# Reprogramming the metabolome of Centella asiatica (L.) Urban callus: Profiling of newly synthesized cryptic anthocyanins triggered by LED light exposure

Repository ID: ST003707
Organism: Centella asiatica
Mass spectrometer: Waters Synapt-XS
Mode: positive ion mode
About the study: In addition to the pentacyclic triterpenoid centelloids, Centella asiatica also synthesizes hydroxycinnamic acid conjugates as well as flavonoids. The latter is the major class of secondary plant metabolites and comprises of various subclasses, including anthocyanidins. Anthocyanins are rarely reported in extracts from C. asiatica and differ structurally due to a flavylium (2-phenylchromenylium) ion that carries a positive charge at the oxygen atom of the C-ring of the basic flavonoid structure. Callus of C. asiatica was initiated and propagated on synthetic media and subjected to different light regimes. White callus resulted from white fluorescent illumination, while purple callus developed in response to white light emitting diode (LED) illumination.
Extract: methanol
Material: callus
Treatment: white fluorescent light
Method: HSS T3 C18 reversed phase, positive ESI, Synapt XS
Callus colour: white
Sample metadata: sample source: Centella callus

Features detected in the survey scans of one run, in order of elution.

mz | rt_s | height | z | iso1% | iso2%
207.144 | 927 | 2.6e2 | - | - | -
355.313 | 927 | 2.4e2 | - | - | -
228.250 | 927 | 4.2e2 | - | - | -
199.193 | 927 | 2.7e2 | - | - | -
279.180 | 928 | 6.4e2 | - | - | -
230.159 | 928 | 4.9e2 | - | - | -
165.126 | 928 | 8.9e2 | - | - | -
158.111 | 928 | 2.6e2 | - | - | -
498.390 | 929 | 4.2e2 | - | - | -
365.128 | 929 | 3.2e2 | - | - | -
454.345 | 929 | 3.3e2 | 1 | 24 | -
360.269 | 929 | 3.1e2 | - | - | -
454.351 | 930 | 3.2e2 | 1 | 25 | -
283.284 | 930 | 2.8e2 | - | - | -
410.321 | 930 | 2.5e2 | - | - | -
527.346 | 932 | 8.9e2 | 1 | 23 | -
207.141 | 932 | 3.6e2 | - | - | -
342.126 | 932 | 4.1e2 | - | - | -
365.133 | 932 | 3.7e2 | - | - | -
575.549 | 932 | 3.3e2 | - | - | -
590.463 | 932 | 3.3e2 | 1 | 49 | -
464.342 | 932 | 2.6e2 | - | - | -
595.424 | 932 | 2.5e2 | - | - | -
546.443 | 933 | 3.6e2 | - | - | -
502.413 | 933 | 3.6e2 | 1 | 46 | -
414.353 | 933 | 3.2e2 | - | - | -
634.507 | 933 | 2.6e2 | 1 | 58 | -
463.338 | 933 | 8.3e2 | - | - | -
551.396 | 933 | 4.4e2 | 1 | 35 | -
590.476 | 933 | 3.4e2 | 1 | 32 | -
464.335 | 933 | 2.8e2 | - | - | -
507.377 | 933 | 6.1e2 | - | - | -
507.366 | 933 | 5.8e2 | - | - | -
458.379 | 933 | 3.0e2 | - | - | -
217.123 | 934 | 4.6e2 | - | - | -
167.109 | 934 | 2.5e2 | - | - | -
281.270 | 934 | 2.4e2 | - | - | -
301.096 | 935 | 3.1e2 | - | - | -
267.284 | 935 | 2.5e2 | - | - | -
242.302 | 935 | 4.8e2 | - | - | -
342.129 | 935 | 4.1e2 | - | - | -
283.284 | 935 | 2.4e2 | - | - | -
575.544 | 937 | 2.9e2 | - | - | -
267.289 | 937 | 2.8e2 | - | - | -
170.113 | 937 | 3.2e2 | - | - | -
301.098 | 938 | 3.2e2 | - | - | -
280.119 | 938 | 2.6e2 | - | - | -
183.138 | 939 | 6.2e2 | - | - | -
355.313 | 940 | 2.5e2 | - | - | -
425.247 | 940 | 6.5e2 | - | - | -
209.122 | 940 | 2.6e2 | - | - | -
199.196 | 940 | 2.6e2 | - | - | -
340.311 | 940 | 2.4e2 | - | - | -
280.118 | 941 | 3.8e2 | - | - | -
365.133 | 941 | 3.4e2 | - | - | -
311.333 | 941 | 2.4e2 | - | - | -
229.159 | 941 | 5.8e2 | - | - | -
225.152 | 941 | 4.0e2 | - | - | -
261.152 | 941 | 2.6e2 | - | - | -
231.141 | 941 | 2.6e2 | - | - | -
301.094 | 941 | 2.6e2 | - | - | -
600.531 | 942 | 3.4e2 | - | - | -
229.160 | 943 | 4.6e2 | - | - | -
158.109 | 943 | 2.6e2 | - | - | -
341.292 | 943 | 8.3e2 | 1 | 21 | -
605.456 | 943 | 2.7e2 | 1 | 42 | -
167.106 | 943 | 2.5e2 | - | - | -
517.410 | 944 | 6.1e2 | - | - | -
280.119 | 944 | 4.8e2 | - | - | -
644.536 | 944 | 3.0e2 | 1 | 44 | -
599.551 | 944 | 2.8e2 | - | - | -
561.441 | 944 | 4.3e2 | - | - | -
386.324 | 944 | 3.0e2 | - | - | -
518.409 | 944 | 2.7e2 | - | - | -
605.476 | 944 | 2.6e2 | - | - | -
407.365 | 945 | 3.3e2 | - | - | -
576.553 | 945 | 3.0e2 | - | - | -
709.535 | 945 | 2.6e2 | - | - | -
207.140 | 945 | 4.4e2 | - | - | -
336.347 | 945 | 3.8e2 | 1 | 30 | -
355.314 | 945 | 3.2e2 | - | - | -
557.492 | 945 | 2.9e2 | - | - | -
354.312 | 945 | 8.0e2 | - | - | -
557.485 | 945 | 3.9e2 | 1 | 23 | -
281.269 | 945 | 2.9e2 | - | - | -
619.915 | 945 | 2.4e2 | - | - | -
644.533 | 945 | 2.3e2 | - | - | -
600.521 | 946 | 8.6e2 | 1 | 38 | -
228.248 | 946 | 3.8e2 | - | - | -
280.285 | 946 | 3.8e2 | - | - | -
557.475 | 946 | 3.1e2 | - | - | -
380.366 | 946 | 6.4e2 | - | - | -
187.140 | 946 | 5.1e2 | - | - | -
230.157 | 946 | 4.1e2 | - | - | -
195.139 | 946 | 3.4e2 | - | - | -
474.381 | 946 | 3.4e2 | 1 | 39 | -
363.338 | 946 | 5.5e2 | 1 | 26 | -
239.169 | 946 | 2.4e2 | - | - | -
451.399 | 947 | 5.4e2 | 1 | 31 | -
239.166 | 947 | 2.4e2 | - | - | -
608.300 | 947 | 3.2e2 | - | - | -
607.301 | 948 | 8.0e2 | 1 | 29 | 15
199.190 | 948 | 4.9e2 | - | - | -
1084.746 | 948 | 4.5e2 | - | - | -
281.267 | 948 | 3.3e2 | - | - | -
355.311 | 948 | 3.2e2 | - | - | -
1128.766 | 948 | 2.3e2 | 1 | 56 | -
359.272 | 948 | 3.1e2 | - | - | -
1085.730 | 948 | 3.0e2 | - | - | -
1040.717 | 949 | 5.7e2 | - | - | -
1041.697 | 949 | 3.5e2 | 1 | 53 | -
355.315 | 949 | 2.8e2 | - | - | -
996.706 | 949 | 7.4e2 | - | - | -
644.544 | 949 | 2.9e2 | - | - | -
953.653 | 949 | 6.9e2 | 1 | 41 | 8
300.311 | 949 | 4.8e2 | - | - | -
954.647 | 949 | 2.6e2 | - | - | -
935.619 | 950 | 3.4e2 | - | - | -
953.669 | 950 | 7.6e2 | 1 | 38 | -
199.195 | 950 | 4.6e2 | - | - | -
577.557 | 950 | 4.0e2 | 1 | 35 | -
909.601 | 950 | 3.9e2 | 1 | 58 | -
711.556 | 950 | 2.6e2 | 1 | 54 | -
281.270 | 950 | 4.0e2 | - | - | -
207.140 | 950 | 3.9e2 | - | - | -
230.156 | 950 | 2.9e2 | - | - | -
910.632 | 950 | 2.6e2 | 1 | 41 | -
267.290 | 951 | 7.9e2 | - | - | -
336.337 | 951 | 4.2e2 | - | - | -
891.604 | 951 | 3.0e2 | 1 | 65 | 36
476.426 | 951 | 2.7e2 | 1 | 39 | -
279.254 | 951 | 2.5e2 | - | - | -
498.416 | 951 | 2.4e2 | - | - | -
913.582 | 951 | 2.4e2 | - | - | -
473.386 | 951 | 3.2e2 | 1 | 34 | -
847.564 | 951 | 3.0e2 | - | - | -
495.425 | 951 | 3.0e2 | 1 | 48 | -
297.263 | 951 | 2.7e2 | - | - | -
869.555 | 951 | 2.6e2 | 1 | 56 | -
380.364 | 951 | 5.1e2 | 1 | 28 | -
385.316 | 951 | 3.3e2 | - | - | -
891.586 | 951 | 3.0e2 | 1 | 52 | -
407.367 | 951 | 5.0e2 | - | - | -
432.400 | 951 | 3.8e2 | - | - | -
847.582 | 951 | 3.5e2 | 1 | 56 | 26
469.428 | 952 | 2.7e2 | - | - | -
600.525 | 952 | 2.7e2 | - | - | -
865.576 | 952 | 5.5e2 | - | - | -
267.287 | 953 | 7.9e2 | - | - | -
209.123 | 953 | 3.1e2 | - | - | -
825.508 | 953 | 2.6e2 | - | - | -
158.110 | 953 | 2.4e2 | - | - | -
803.544 | 953 | 2.4e2 | - | - | -
776.552 | 953 | 6.0e2 | - | - | -
209.120 | 953 | 3.3e2 | - | - | -
777.544 | 953 | 3.1e2 | - | - | -
776.526 | 954 | 7.0e2 | 1 | 50 | 16
732.502 | 954 | 4.4e2 | 1 | 46 | -
283.285 | 954 | 5.1e2 | - | - | -
733.516 | 954 | 3.0e2 | - | - | -
688.473 | 954 | 2.9e2 | - | - | -
337.302 | 954 | 2.6e2 | - | - | -
281.271 | 954 | 3.9e2 | - | - | -
599.560 | 954 | 3.4e2 | - | - | -
268.289 | 954 | 3.0e2 | - | - | -
777.513 | 954 | 2.4e2 | - | - | -
275.276 | 954 | 2.6e2 | - | - | -
230.160 | 955 | 4.2e2 | - | - | -
363.203 | 955 | 3.7e2 | - | - | -
231.142 | 955 | 3.4e2 | - | - | -
600.547 | 955 | 3.2e2 | - | - | -
313.296 | 955 | 4.6e2 | - | - | -
279.180 | 955 | 8.3e2 | - | - | -
231.145 | 955 | 3.3e2 | - | - | -
363.195 | 955 | 2.9e2 | - | - | -
352.341 | 955 | 2.9e2 | 1 | 19 | -
644.444 | 955 | 2.4e2 | - | - | -
577.557 | 955 | 4.1e2 | - | - | -
575.547 | 956 | 7.7e2 | 1 | 43 | -
256.279 | 956 | 2.6e2 | - | - | -
340.346 | 956 | 2.4e2 | - | - | -
209.120 | 956 | 3.0e2 | - | - | -
267.289 | 957 | 8.6e2 | - | - | -
599.549 | 957 | 4.8e2 | - | - | -
447.377 | 957 | 2.5e2 | 1 | 45 | -
171.163 | 958 | 8.6e2 | - | - | -
577.566 | 958 | 3.9e2 | - | - | -
231.143 | 958 | 3.6e2 | - | - | -
354.313 | 958 | 7.8e2 | - | - | -
267.288 | 959 | 7.9e2 | 1 | 25 | -
199.196 | 959 | 4.7e2 | - | - | -
576.546 | 959 | 3.1e2 | - | - | -
244.138 | 959 | 2.8e2 | - | - | -
187.141 | 960 | 7.8e2 | - | - | -
174.142 | 960 | 5.4e2 | - | - | -
337.296 | 960 | 2.7e2 | - | - | -
370.359 | 960 | 3.2e2 | - | - | -
326.328 | 960 | 6.3e2 | 1 | 28 | -
414.387 | 960 | 3.2e2 | - | - | -
599.555 | 960 | 2.8e2 | - | - | -
313.300 | 960 | 2.5e2 | - | - | -
230.158 | 961 | 3.9e2 | - | - | -
170.110 | 961 | 8.5e2 | - | - | -
158.108 | 961 | 3.1e2 | - | - | -
239.169 | 961 | 2.4e2 | - | - | -
207.141 | 961 | 5.8e2 | - | - | -
297.266 | 962 | 2.4e2 | - | - | -
280.118 | 962 | 6.2e2 | - | - | -
281.269 | 962 | 3.6e2 | - | - | -
179.077 | 962 | 2.6e2 | - | - | -
259.185 | 962 | 3.0e2 | - | - | -
158.166 | 963 | 5.3e2 | - | - | -
280.115 | 963 | 5.2e2 | - | - | -
200.180 | 963 | 4.0e2 | - | - | -
158.108 | 963 | 3.6e2 | - | - | -
614.535 | 963 | 3.6e2 | - | - | -
614.515 | 964 | 3.2e2 | - | - | -
527.473 | 964 | 3.3e2 | - | - | -
571.505 | 964 | 2.7e2 | - | - | -
377.350 | 965 | 4.0e2 | - | - | -
394.384 | 965 | 3.9e2 | - | - | -
195.139 | 965 | 2.7e2 | - | - | -
443.367 | 965 | 2.4e2 | - | - | -
483.438 | 965 | 2.9e2 | - | - | -
465.420 | 965 | 2.5e2 | - | - | -
170.110 | 965 | 2.9e2 | - | - | -
570.509 | 967 | 3.0e2 | - | - | -
279.115 | 970 | 6.1e2 | - | - | -
279.113 | 973 | 2.4e2 | - | - | -
270.297 | 976 | 4.4e2 | - | - | -
279.115 | 978 | 5.4e2 | - | - | -
607.337 | 1006 | 3.7e2 | - | - | -
359.264 | 1057 | 3.6e2 | - | - | -
359.268 | 1064 | 2.5e2 | - | - | -
359.267 | 1076 | 2.6e2 | - | - | -
229.159 | 1079 | 3.2e2 | - | - | -
392.260 | 1079 | 8.7e2 | - | - | -
471.282 | 1079 | 8.2e2 | - | - | -
218.155 | 1079 | 5.5e2 | - | - | -
246.151 | 1079 | 5.2e2 | - | - | -
226.155 | 1079 | 4.3e2 | - | - | -
354.231 | 1079 | 3.0e2 | - | - | -
311.950 | 1079 | 2.7e2 | - | - | -
189.128 | 1079 | 6.6e2 | - | - | -
144.993 | 1079 | 4.5e2 | - | - | -
213.131 | 1079 | 3.1e2 | - | - | -
331.227 | 1079 | 2.9e2 | - | - | -
283.188 | 1079 | 2.8e2 | - | - | -
356.933 | 1079 | 2.6e2 | - | - | -
185.642 | 1080 | 5.1e2 | - | - | -
281.013 | 1080 | 2.8e2 | - | - | -
709.547 | 1080 | 2.5e2 | - | - | -
153.043 | 1080 | 3.2e2 | - | - | -
209.119 | 1080 | 3.0e2 | - | - | -
152.048 | 1080 | 2.8e2 | - | - | -
175.132 | 1080 | 2.6e2 | - | - | -
192.077 | 1080 | 8.2e2 | - | - | -
125.995 | 1080 | 6.3e2 | - | - | -
225.046 | 1080 | 5.7e2 | - | - | -
218.999 | 1080 | 5.6e2 | - | - | -
217.122 | 1080 | 4.9e2 | - | - | -
223.031 | 1080 | 4.6e2 | - | - | -
201.988 | 1080 | 4.1e2 | - | - | -
236.974 | 1080 | 2.7e2 | - | - | -
243.021 | 1081 | 5.1e2 | - | - | -
207.032 | 1081 | 4.3e2 | - | - | -
190.995 | 1081 | 3.5e2 | - | - | -
184.011 | 1081 | 3.0e2 | - | - | -
260.030 | 1081 | 4.3e2 | - | - | -
306.003 | 1081 | 2.5e2 | - | - | -
264.975 | 1081 | 5.1e2 | - | - | -
215.997 | 1082 | 3.1e2 | - | - | -
200.003 | 1082 | 2.7e2 | - | - | -
199.044 | 1083 | 2.4e2 | - | - | -
230.160 | 1084 | 2.6e2 | - | - | -
174.141 | 1085 | 2.4e2 | - | - | -
187.140 | 1087 | 3.9e2 | - | - | -
496.903 | 1087 | 2.7e2 | - | - | -
257.955 | 1087 | 4.3e2 | - | - | -
280.119 | 1088 | 6.3e2 | - | - | -
281.953 | 1088 | 5.1e2 | - | - | -
187.138 | 1088 | 4.0e2 | - | - | -
322.982 | 1088 | 3.8e2 | - | - | -
376.907 | 1088 | 2.7e2 | - | - | -
416.928 | 1088 | 4.0e2 | - | - | -
360.932 | 1088 | 3.1e2 | - | - | -
199.195 | 1088 | 2.4e2 | - | - | -
279.178 | 1088 | 2.5e2 | - | - | -
171.162 | 1089 | 5.1e2 | - | - | -
354.309 | 1092 | 3.6e2 | - | - | -
167.024 | 1092 | 2.5e2 | - | - | -
354.314 | 1093 | 2.7e2 | - | - | -
354.310 | 1095 | 2.7e2 | - | - | -
182.998 | 1099 | 2.8e2 | - | - | -
264.975 | 1099 | 2.8e2 | - | - | -
223.945 | 1100 | 2.4e2 | - | - | -
199.045 | 1101 | 3.2e2 | - | - | -
191.008 | 1102 | 6.7e2 | - | - | -
163.010 | 1104 | 3.1e2 | - | - | -
354.314 | 1104 | 2.5e2 | - | - | -
169.990 | 1105 | 2.6e2 | - | - | -
224.145 | 1105 | 2.6e2 | - | - | -
264.976 | 1105 | 3.0e2 | - | - | -
158.015 | 1106 | 3.7e2 | - | - | -
182.999 | 1106 | 2.9e2 | - | - | -
280.115 | 1107 | 2.7e2 | - | - | -
200.004 | 1109 | 8.3e2 | - | - | -
171.163 | 1109 | 3.6e2 | - | - | -
183.000 | 1113 | 3.3e2 | - | - | -
187.143 | 1113 | 2.4e2 | - | - | -
171.161 | 1115 | 3.7e2 | - | - | -
183.000 | 1115 | 2.7e2 | - | - | -
280.120 | 1116 | 2.4e2 | - | - | -
224.146 | 1117 | 2.6e2 | - | - | -
171.161 | 1117 | 2.5e2 | - | - | -
354.315 | 1124 | 2.3e2 | - | - | -
191.008 | 1124 | 4.4e2 | - | - | -
224.145 | 1126 | 3.3e2 | - | - | -
280.117 | 1126 | 2.7e2 | - | - | -
200.004 | 1129 | 8.0e2 | - | - | -
354.310 | 1129 | 2.6e2 | - | - | -
354.304 | 1132 | 2.4e2 | - | - | -
280.115 | 1136 | 2.5e2 | - | - | -
280.118 | 1139 | 2.6e2 | - | - | -
280.119 | 1145 | 2.6e2 | - | - | -
200.003 | 1146 | 5.9e2 | - | - | -
158.015 | 1147 | 2.6e2 | - | - | -
191.007 | 1148 | 3.4e2 | - | - | -
171.162 | 1150 | 3.6e2 | - | - | -
280.116 | 1153 | 3.1e2 | - | - | -
183.000 | 1156 | 2.6e2 | - | - | -
171.164 | 1157 | 2.5e2 | - | - | -
187.140 | 1157 | 2.8e2 | - | - | -
224.145 | 1160 | 4.1e2 | - | - | -
187.139 | 1162 | 2.4e2 | - | - | -
186.971 | 1165 | 2.5e2 | - | - | -
280.117 | 1165 | 2.5e2 | - | - | -
191.009 | 1165 | 2.4e2 | - | - | -
280.113 | 1166 | 2.6e2 | - | - | -
194.132 | 1169 | 3.2e2 | - | - | -
191.007 | 1172 | 3.1e2 | - | - | -
171.162 | 1174 | 3.0e2 | - | - | -
354.309 | 1177 | 2.6e2 | - | - | -
224.145 | 1177 | 3.7e2 | - | - | -
280.119 | 1178 | 2.9e2 | - | - | -
194.132 | 1180 | 2.5e2 | - | - | -
174.141 | 1180 | 2.5e2 | - | - | -
200.005 | 1181 | 6.1e2 | - | - | -
191.007 | 1182 | 2.8e2 | - | - | -
224.143 | 1186 | 3.2e2 | - | - | -
247.184 | 1186 | 3.1e2 | - | - | -
280.116 | 1186 | 3.1e2 | - | - | -
247.187 | 1189 | 2.4e2 | - | - | -
224.143 | 1190 | 4.6e2 | - | - | -
224.145 | 1194 | 3.2e2 | - | - | -
